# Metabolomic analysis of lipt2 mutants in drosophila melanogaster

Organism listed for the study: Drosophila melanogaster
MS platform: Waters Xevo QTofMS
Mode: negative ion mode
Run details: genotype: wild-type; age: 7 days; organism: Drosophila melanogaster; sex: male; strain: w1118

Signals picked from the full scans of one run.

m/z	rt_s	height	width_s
168.992	702	8.7e0	14
91.000	702	5.1e0	6
218.011	704	7.6e0	4
96.970	704	6.1e0	7
212.980	704	5.1e0	6
188.972	705	7.1e0	4
105.016	705	6.0e0	8
102.956	707	8.1e0	4
305.029	707	4.1e0	4
60.020	708	9.0e0	4
157.095	710	8.9e0	6
121.032	710	8.1e0	6
183.101	710	6.1e0	6
89.022	711	1.1e1	13
70.948	711	4.1e0	13
73.031	711	3.0e0	8
118.969	711	2.0e0	6
212.972	712	1.1e1	3
105.020	712	5.1e0	6
104.952	712	3.0e0	6
143.025	713	7.3e0	9
284.995	713	3.0e0	4
72.944	714	4.6e0	13
96.049	714	3.0e0	9
168.990	715	6.1e0	8
96.967	716	5.1e0	11
158.989	717	1.1e1	3
188.973	718	8.4e0	4
157.084	718	6.1e0	6
506.001	719	3.8e0	5
128.006	721	6.1e0	5
70.944	721	4.1e0	3
157.994	721	5.1e0	5
155.070	723	7.4e0	14
87.044	723	7.1e0	4
104.954	723	4.1e0	6
60.019	725	1.0e1	11
188.972	726	6.1e0	4
273.186	728	2.0e0	7
158.989	729	1.2e1	12
102.954	729	9.1e0	15
273.176	729	3.0e0	5
148.062	730	6.1e0	3
143.074	730	4.1e0	6
116.971	731	7.1e0	6
130.946	731	3.8e0	4
255.228	732	3.0e0	5
72.944	732	3.0e0	3
168.989	734	6.1e0	8
241.155	736	3.0e0	8
121.033	737	6.1e0	6
96.036	737	3.0e0	5
194.990	739	5.1e0	6
248.967	739	5.1e0	8
141.885	739	4.3e0	4
100.930	739	4.1e0	9
305.029	739	3.0e0	6
158.986	741	9.1e0	6
157.996	742	7.5e0	3
102.957	743	1.1e1	11
157.089	743	9.1e0	8
102.054	743	4.1e0	4
188.968	744	5.1e0	8
173.116	744	4.0e0	6
61.018	744	4.1e0	6
212.134	744	4.1e0	5
182.990	747	1.3e1	6
202.984	748	1.1e1	5
128.002	748	6.1e0	6
274.162	749	2.0e0	4
121.032	749	7.1e0	7
132.947	749	2.0e0	8
96.964	750	7.1e0	6
157.988	750	6.1e0	6
87.041	750	4.0e0	4
174.966	750	3.0e0	7
182.988	752	1.2e1	4
91.004	752	1.1e1	6
128.962	753	1.4e1	4
202.987	753	1.1e1	11
227.128	753	8.1e0	3
218.001	755	4.1e0	11
104.958	756	3.0e0	5
102.955	756	9.1e0	6
99.041	756	3.0e0	4
188.972	757	3.0e0	4
128.957	758	1.5e1	6
341.116	759	6.9e0	5
158.989	760	1.0e1	6
157.998	760	8.1e0	6
87.044	760	6.1e0	6
129.014	760	3.0e0	5
61.020	761	3.0e0	6
89.025	761	1.5e1	11
223.021	761	8.4e0	11
116.971	761	7.1e0	3
244.157	761	5.1e0	9
346.193	761	2.0e0	5
128.001	763	1.0e1	8
182.990	763	1.2e1	5
60.018	763	1.0e1	17
121.031	765	8.1e0	5
59.784	765	2.0e0	7
202.994	766	1.2e1	6
128.006	768	9.8e0	7
87.045	768	5.1e0	10
114.056	768	4.1e0	5
72.944	768	4.1e0	9
175.101	768	3.0e0	6
61.020	768	3.0e0	4
59.728	768	2.0e0	8
99.048	770	3.0e0	3
99.005	770	3.0e0	8
157.080	770	7.1e0	3
105.016	770	5.1e0	7
120.032	772	3.8e0	8
59.728	772	2.0e0	8
156.105	773	5.1e0	6
70.947	774	4.1e0	5
102.955	774	9.1e0	12
209.001	777	8.0e0	4
157.998	777	7.7e0	4
129.092	777	4.1e0	4
116.973	777	9.1e0	6
168.988	777	4.1e0	4
202.989	778	9.1e0	5
99.047	778	4.1e0	5
240.158	782	1.1e1	5
159.068	782	3.0e0	6
87.045	783	5.1e0	9
84.990	783	3.0e0	5
157.089	784	6.1e0	8
99.043	785	4.1e0	5
244.157	786	1.4e1	4
91.003	786	8.1e0	15
143.024	787	6.1e0	6
92.930	787	4.1e0	3
128.004	788	7.1e0	6
103.043	788	5.1e0	7
226.140	789	5.1e0	7
171.063	789	3.0e0	5
155.069	790	7.1e0	11
173.109	790	4.1e0	5
129.001	790	3.0e0	6
102.956	791	1.1e1	10
113.988	791	6.1e0	6
125.037	791	5.9e0	6
129.092	791	4.1e0	4
99.047	791	3.0e0	5
60.016	791	1.3e1	33
116.974	791	6.1e0	4
121.028	791	4.1e0	8
117.021	791	3.0e0	4
154.078	794	3.0e0	4
300.232	795	6.1e0	3
99.004	795	3.0e0	7
59.155	795	3.0e0	3
228.151	796	8.1e0	6
87.043	796	4.1e0	4
144.970	796	3.0e0	4
269.136	798	1.1e1	3
100.931	798	3.0e0	7
128.007	799	9.1e0	5
349.189	799	6.1e0	5
244.149	800	6.1e0	10
118.930	800	2.0e0	6
101.022	800	3.0e0	6
212.986	800	2.0e0	6
128.002	801	8.1e0	5
73.032	801	6.1e0	5
87.042	801	4.1e0	7
70.944	802	5.1e0	5
143.978	802	3.0e0	4
128.956	804	1.6e1	8
99.046	805	4.1e0	8
59.531	805	2.0e0	7
96.963	806	3.0e0	8
217.002	807	1.2e1	11
102.956	807	8.1e0	5
100.932	809	2.0e0	8
59.217	810	3.0e0	5
142.249	811	3.0e0	11
104.951	812	5.1e0	5
118.978	814	2.9e0	4
154.999	814	3.0e0	5
223.019	816	1.1e1	12
143.026	816	1.0e1	6
111.024	816	3.0e0	5
158.993	817	1.4e1	6
116.974	820	7.1e0	5
105.019	820	6.1e0	4
102.956	821	9.1e0	8
397.255	823	1.0e1	5
217.011	823	7.1e0	4
218.134	823	3.0e0	8
134.046	823	3.0e0	6
70.945	823	3.0e0	10
128.004	825	9.2e0	5
135.046	825	4.1e0	5
155.067	826	8.1e0	10
116.970	826	6.1e0	7
244.158	826	3.0e0	4
91.000	826	7.1e0	6
59.224	827	3.0e0	4
776.288	828	7.1e0	7
215.168	829	6.1e0	5
184.093	832	7.1e0	7
161.089	832	2.0e0	8
116.975	833	6.1e0	3
60.019	834	1.2e1	18
102.955	834	1.1e1	8
73.033	834	4.1e0	8
84.990	834	2.0e0	9
397.877	835	2.7e0	5
143.023	836	8.1e0	7
105.021	836	7.1e0	11
103.042	836	6.1e0	8
155.073	837	1.3e1	6
60.553	837	3.0e0	6
91.004	837	1.4e1	3
513.244	837	2.0e0	6
87.041	838	9.1e0	6
113.996	838	3.9e0	5
72.943	838	3.0e0	7
501.395	838	2.0e0	7
343.221	839	1.1e1	4
347.187	840	5.0e0	6
335.194	840	8.1e0	6
269.150	840	5.1e0	7
99.009	840	4.1e0	6
251.169	842	1.1e1	6
125.044	842	1.0e1	12
61.986	842	3.0e0	3
312.225	844	1.3e1	8
228.166	844	8.4e0	5
525.114	844	9.1e0	4
440.261	844	6.0e0	6
68.999	844	3.0e0	4
143.026	845	9.7e0	3
131.945	845	9.1e0	6
199.137	845	3.0e0	3
105.022	846	5.1e0	7
102.958	847	7.1e0	18
103.041	847	4.1e0	6
61.017	847	3.0e0	6
209.007	848	6.1e0	6
157.996	848	4.1e0	4
184.096	849	6.3e0	10
98.939	849	4.1e0	5
125.049	850	6.1e0	5
212.976	850	4.1e0	4
248.970	851	9.4e0	5
223.025	851	1.0e1	11
639.112	852	1.1e1	8
143.025	854	1.0e1	6
70.945	854	4.1e0	4
125.040	854	9.1e0	4
87.044	854	6.8e0	8
61.990	854	4.1e0	5
312.231	855	1.0e1	5
465.300	856	1.2e1	7
72.945	856	6.1e0	8
99.012	856	4.8e0	6
223.018	857	1.1e1	5
105.017	857	1.0e1	13
398.308	859	1.1e1	6
142.973	859	1.0e1	15
103.042	860	6.1e0	4
91.002	861	1.3e1	8
128.006	861	1.3e1	8
132.945	861	1.1e1	6
125.044	862	9.1e0	10
186.154	862	8.1e0	6
437.231	862	6.9e0	5
359.380	865	1.2e1	6
161.916	866	7.1e0	4
61.988	866	4.9e0	8
484.193	867	1.1e1	4
212.977	867	8.1e0	8
255.236	868	1.4e1	4
115.920	869	4.1e0	6
128.002	870	7.9e0	6
121.028	870	7.1e0	8
128.033	870	5.3e0	8
136.888	870	1.2e1	6
70.943	870	6.1e0	15
231.867	871	1.2e1	10
291.206	871	9.1e0	5
72.942	871	8.1e0	4
300.260	872	8.1e0	7
751.510	875	5.1e0	5
328.218	877	1.3e1	5
156.998	877	1.2e1	12
392.292	879	1.4e1	6
168.981	879	5.1e0	9
60.019	880	1.0e1	44
101.027	883	5.0e0	5
505.350	884	1.1e1	5
209.009	884	4.1e0	6
61.986	884	5.7e0	7
401.145	885	5.0e0	6
131.145	886	1.5e1	5
135.048	886	5.8e0	6
393.272	887	1.1e1	7
277.218	889	1.0e1	13
115.041	889	5.4e0	4
115.077	890	3.0e0	7
157.087	891	1.2e1	7
125.042	891	6.9e0	11
301.245	891	1.2e1	9
228.876	891	1.0e1	4
110.980	892	1.1e1	4
143.105	892	4.2e0	4
61.988	893	1.2e1	3
578.297	893	6.0e0	8
311.290	894	1.3e1	5
241.213	894	8.1e0	6
114.054	896	7.1e0	5
593.280	896	1.3e1	6
899.502	896	4.1e0	10
307.226	897	1.1e1	6
61.986	897	4.1e0	4
200.174	898	7.1e0	5
731.473	900	1.5e1	4
91.004	900	1.5e1	14
437.339	900	1.1e1	4
121.029	900	5.1e0	7
307.233	901	1.2e1	4
142.016	903	1.5e1	7
135.898	903	8.1e0	6
197.010	904	1.4e1	6
590.280	905	1.2e1	3
595.290	905	7.1e0	6
491.360	905	5.1e0	8
497.311	905	1.5e1	6
132.203	905	5.1e0	8
115.078	905	4.1e0	6
329.275	906	1.1e1	4
179.058	907	8.1e0	6
168.989	907	8.1e0	13
125.040	908	9.9e0	7
452.351	910	1.2e1	6
143.108	910	7.1e0	11
789.505	910	8.3e0	4
126.938	911	1.5e1	4
579.388	911	1.4e1	4
113.987	911	1.1e1	5
543.440	911	7.4e0	4
180.976	912	8.1e0	8
720.490	912	1.4e1	3
658.444	913	5.3e0	4
113.991	915	1.0e1	11
115.043	915	6.1e0	6
135.045	915	5.1e0	6
110.977	917	4.1e0	5
567.425	918	1.5e1	4
209.006	918	1.3e1	9
684.469	918	1.1e1	4
126.936	918	5.7e0	10
61.990	918	4.1e0	2
166.993	918	3.0e0	4
301.239	919	7.1e0	7
316.955	919	9.1e0	4
97.011	919	6.0e0	8
134.047	919	3.0e0	3
695.531	919	2.0e0	7
351.255	920	1.2e1	14
102.957	920	9.9e0	14
104.952	920	4.1e0	7
657.499	921	9.1e0	5
212.985	922	7.1e0	8
383.295	923	4.1e0	8
182.993	924	8.1e0	6
110.986	924	4.1e0	10
844.531	924	1.0e1	3
113.987	924	9.1e0	7
522.360	924	6.1e0	4
121.027	924	5.1e0	7
157.084	926	5.1e0	5
162.985	926	3.0e0	10
223.021	926	1.4e1	4
194.991	926	9.8e0	12
556.438	926	7.1e0	5
129.005	926	6.1e0	4
299.266	926	2.0e0	11
726.513	927	4.1e0	6
73.031	927	2.0e0	7
882.559	928	1.0e1	4
794.500	928	9.1e0	5
950.555	928	5.1e0	4
938.537	928	2.0e0	8
83.029	928	2.0e0	10
113.992	929	6.1e0	6
344.978	929	4.1e0	6
227.200	929	7.1e0	7
465.342	930	1.2e1	4
114.987	930	4.1e0	11
451.344	931	1.1e1	8
307.015	931	9.1e0	6
687.496	931	6.1e0	5
